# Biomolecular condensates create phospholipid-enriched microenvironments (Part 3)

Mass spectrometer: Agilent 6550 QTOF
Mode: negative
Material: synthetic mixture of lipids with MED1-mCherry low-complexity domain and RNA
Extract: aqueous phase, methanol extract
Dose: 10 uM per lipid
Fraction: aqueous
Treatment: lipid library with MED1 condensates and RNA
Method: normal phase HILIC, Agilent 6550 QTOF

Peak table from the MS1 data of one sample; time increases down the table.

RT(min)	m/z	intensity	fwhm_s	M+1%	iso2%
5.44	241.217	2.7e4	115	-	-
5.59	508.054	2.4e4	7	-	-
5.72	170.991	2.8e4	59	-	-
5.74	267.014	2.3e4	9	-	-
5.90	290.099	3.1e4	71	-	-
5.95	170.082	3.0e4	108	-	-
6.24	639.090	2.3e4	10	-	-
6.30	326.030	2.4e4	12	-	-
6.52	352.050	2.3e4	8	-	-
6.60	223.134	2.5e4	18	-	-
6.67	60.017	2.4e4	12	-	-
6.85	352.050	2.4e4	12	-	-
6.86	60.017	2.4e4	5	-	-
6.88	405.026	2.7e4	18	-	-
7.18	316.043	2.6e4	16	-	-
7.23	117.031	3.1e4	9	-	-
7.29	165.020	2.7e4	112	-	-
7.41	147.030	2.9e4	6	-	-
7.66	234.992	2.3e4	8	-	-
7.67	293.176	2.9e4	118	-	-
7.72	146.010	3.0e4	7	-	-
7.74	352.051	3.6e4	59	-	-
7.76	551.065	3.5e4	11	-	-
7.76	447.035	2.3e4	58	-	-
7.84	625.145	2.6e4	6	-	-
7.89	316.041	2.4e4	47	-	-
7.91	226.990	2.4e4	7	-	-
7.92	188.019	3.1e4	11	-	-
7.94	342.004	3.2e4	82	-	-
7.99	650.098	2.6e4	60	-	-
7.99	72.993	2.5e4	118	-	-
8.04	370.061	2.9e4	50	-	-
8.04	161.044	2.2e4	6	-	-
8.07	454.000	3.5e4	27	-	-
8.07	118.994	2.3e4	91	-	-
8.10	174.949	2.7e4	22	-	-
8.14	130.051	3.0e4	11	-	-
8.15	116.035	3.4e4	17	-	-
8.15	305.994	3.0e4	18	-	-
8.24	241.217	3.8e4	142	-	-
8.24	239.129	2.8e4	120	-	-
8.24	418.074	2.1e4	78	-	-
8.25	192.992	1.6e4	72	-	-
8.27	144.962	1.2e4	7	-	-
8.29	401.301	1.4e4	4	-	-
8.30	89.024	3.5e4	19	-	-
8.30	386.977	1.7e4	5	-	-
8.30	331.948	1.6e4	6	-	-
8.32	71.014	2.9e4	14	-	-
8.32	328.987	1.3e4	5	-	-
8.34	287.922	1.7e4	8	-	-
8.35	555.079	2.9e4	29	-	-
8.37	234.992	2.9e4	123	-	-
8.37	209.015	2.8e4	17	-	-
8.37	323.189	1.4e4	16	-	-
8.38	136.993	2.9e4	15	-	-
8.38	158.939	1.6e4	74	-	-
8.38	129.092	1.5e4	15	-	-
8.40	170.992	3.0e4	124	-	-
8.40	220.940	2.9e4	10	-	-
8.40	708.087	2.7e4	137	53	-
8.40	207.139	2.5e4	80	-	-
8.40	251.129	2.0e4	76	-	-
8.40	297.280	1.8e4	74	-	-
8.40	213.186	1.7e4	75	-	-
8.40	317.018	1.5e4	13	-	-
8.40	285.004	1.3e4	12	-	-
8.42	267.014	2.5e4	143	-	-
8.42	147.030	2.2e4	11	-	-
8.42	168.991	2.1e4	83	-	-
8.42	202.999	1.5e4	15	-	-
8.42	236.138	1.5e4	73	-	-
8.44	473.033	3.6e4	58	-	-
8.44	220.989	2.9e4	147	-	-
8.44	100.004	2.2e4	78	-	-
8.44	182.989	1.9e4	33	-	-
8.44	365.236	1.6e4	16	-	-
8.45	60.993	3.3e4	14	-	-
8.45	287.952	2.0e4	10	-	-
8.45	226.994	1.8e4	43	-	-
8.45	225.011	1.5e4	68	-	-
8.47	174.954	3.2e4	18	-	-
8.47	171.911	2.5e4	22	-	-
8.47	508.053	2.1e4	79	-	-
8.47	373.012	1.7e4	69	-	-
8.48	792.575	2.9e4	13	-	-
8.48	244.989	2.2e4	78	-	-
8.48	372.015	1.8e4	24	-	-
8.48	430.835	1.7e4	12	-	-
8.50	313.062	2.6e4	46	-	-
8.50	317.022	1.9e4	64	-	-
8.50	336.044	1.8e4	19	-	-
8.50	353.214	1.7e4	48	-	-
8.52	204.016	2.4e4	8	-	-
8.52	352.046	1.9e4	13	-	-
8.52	178.072	1.3e4	9	-	-
8.53	146.045	3.2e4	9	-	-
8.53	326.029	2.7e4	101	-	-
8.53	333.035	2.7e4	20	-	-
8.53	130.993	2.2e4	81	-	-
8.53	250.004	1.8e4	9	-	-
8.53	196.905	1.8e4	14	-	-
8.55	346.007	1.5e4	11	-	-
8.55	39.004	1.5e4	54	-	-
8.55	308.186	1.4e4	54	-	-
8.57	234.006	2.0e4	55	-	-
8.57	276.997	1.7e4	75	-	-
8.57	142.995	1.3e4	53	-	-
8.58	411.027	1.8e4	8	-	-
8.60	197.020	1.5e4	18	-	-
8.60	140.986	1.4e4	56	-	-
8.60	320.996	1.1e4	10	-	-
8.60	385.004	1.0e4	51	-	-
8.60	275.011	1.0e4	9	-	-
8.60	446.014	1.0e4	39	-	-
8.60	325.012	9.8e3	7	-	-
8.62	259.004	1.3e4	55	-	-
8.62	302.014	9.0e3	13	-	-
8.63	288.004	3.7e4	13	32	-
8.63	370.052	2.4e4	15	-	-
8.63	336.039	1.3e4	10	-	-
8.63	129.056	1.1e4	49	-	-
8.63	210.995	1.1e4	10	-	-
8.63	357.006	1.0e4	4	-	-
8.63	387.012	1.0e4	48	-	-
8.63	401.014	8.3e3	25	-	-
8.63	499.015	8.2e3	48	-	-
8.63	545.017	8.1e3	13	-	-
8.63	515.024	7.6e3	20	-	-
8.63	501.018	7.5e3	27	-	-
8.63	531.018	7.5e3	23	-	-
8.63	575.018	6.8e3	5	-	-
8.63	296.010	6.5e3	6	-	-
8.65	182.012	1.5e4	29	-	-
8.65	238.983	1.5e4	27	-	-
8.65	226.004	1.4e4	51	-	-
8.65	273.009	1.1e4	22	-	-
8.65	493.016	9.3e3	49	-	-
8.65	299.006	9.0e3	10	-	-
8.65	433.015	8.9e3	10	-	-
8.65	374.018	8.8e3	49	-	-
8.65	152.997	8.3e3	8	-	-
8.65	200.006	8.2e3	7	-	-
8.65	485.011	7.8e3	46	-	-
8.65	773.585	7.5e3	19	-	-
8.65	235.999	7.2e3	4	-	-
8.65	477.013	7.2e3	29	-	-
8.65	407.014	7.2e3	34	-	-
8.65	483.019	7.0e3	15	-	-
8.65	339.325	6.9e3	9	-	-
8.65	553.012	6.8e3	15	-	-
8.65	503.016	6.8e3	10	-	-
8.65	312.013	6.7e3	10	-	-
8.65	472.028	6.2e3	7	-	-
8.67	99.009	1.6e4	74	-	-
8.67	431.011	1.6e4	52	-	-
8.67	469.015	1.6e4	50	-	-
8.67	653.046	1.5e4	29	47	-
8.67	180.992	1.4e4	71	-	-
8.67	305.006	9.8e3	34	-	-
8.67	459.007	9.2e3	49	-	-
8.67	135.971	9.2e3	49	-	-
8.67	281.002	8.3e3	23	-	-
8.67	447.016	8.2e3	11	-	-
8.67	366.017	8.2e3	18	-	-
8.67	352.008	7.8e3	10	-	-
8.67	356.889	7.8e3	12	-	-
8.67	569.021	7.5e3	9	-	-
8.67	297.244	7.4e3	27	-	-
8.67	429.014	7.1e3	24	-	-
8.67	430.022	7.0e3	7	-	-
8.67	318.014	6.9e3	16	-	-
8.67	332.016	6.8e3	5	-	-
8.67	261.010	6.6e3	11	-	-
8.67	543.016	6.3e3	10	-	-
8.67	480.025	5.8e3	8	-	-
8.68	223.134	3.7e4	162	-	-
8.68	329.028	3.1e4	9	-	-
8.68	157.124	2.7e4	110	-	-
8.68	294.944	2.3e4	75	-	-
8.68	234.158	2.0e4	75	-	-
8.68	409.001	1.9e4	29	-	-
8.68	326.994	1.5e4	72	-	-
8.68	216.909	1.1e4	14	-	-
8.68	251.867	1.0e4	12	-	-
8.68	365.010	8.5e3	9	-	-
8.68	213.150	8.0e3	47	-	-
8.68	330.018	7.9e3	17	-	-
8.68	200.999	7.8e3	31	-	-
8.68	378.016	7.7e3	12	-	-
8.68	334.016	7.1e3	12	-	-
8.68	448.020	7.0e3	24	-	-
8.68	479.015	7.0e3	16	-	-
8.68	541.013	6.9e3	23	-	-
8.68	587.020	6.4e3	10	-	-
8.70	199.170	2.6e4	86	-	-
8.70	555.079	1.1e4	28	-	-
8.70	517.037	1.0e4	10	-	-
8.70	134.895	1.0e4	46	-	-
8.70	325.311	9.3e3	49	-	-
